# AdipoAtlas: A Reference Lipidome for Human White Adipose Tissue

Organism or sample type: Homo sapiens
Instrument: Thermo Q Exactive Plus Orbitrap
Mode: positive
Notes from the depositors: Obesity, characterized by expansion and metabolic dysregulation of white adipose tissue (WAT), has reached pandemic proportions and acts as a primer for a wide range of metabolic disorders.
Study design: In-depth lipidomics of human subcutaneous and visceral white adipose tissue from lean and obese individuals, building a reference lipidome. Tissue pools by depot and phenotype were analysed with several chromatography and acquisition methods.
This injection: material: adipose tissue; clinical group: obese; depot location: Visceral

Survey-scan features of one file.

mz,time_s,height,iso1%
214.090,93,5.4e7,-
163.098,93,6.1e6,8
516.302,97,6.9e6,26
437.236,97,5.7e6,21
432.281,99,2.4e7,20
437.236,99,4.9e6,17
437.236,104,3.9e6,-
157.975,106,1.2e7,-
158.013,106,4.6e6,-
199.001,107,2.9e7,6
560.328,107,9.5e6,28
202.180,107,7.5e6,-
181.029,107,7.4e6,7
565.284,107,5.4e6,23
481.262,107,5.4e6,19
410.335,108,1.3e7,-
192.160,108,5.2e6,-
409.332,110,4.6e7,-
481.262,111,4.5e6,21
214.090,113,4.5e7,-
163.098,114,5.5e6,-
476.307,114,2.0e7,22
288.290,116,9.6e6,18
481.262,117,5.9e6,18
609.310,117,4.4e6,28
300.290,120,1.5e8,19
282.279,120,3.5e7,18
525.288,123,4.5e6,22
286.274,124,5.2e7,17
248.222,124,5.1e6,14
268.264,124,1.5e7,16
604.354,124,6.4e6,27
203.184,125,6.3e6,6
274.274,125,5.3e6,19
202.180,125,5.2e7,0
520.333,125,1.2e7,25
151.098,125,4.3e6,-
214.090,134,5.7e7,-
158.027,134,4.6e6,-
151.098,136,5.7e6,-
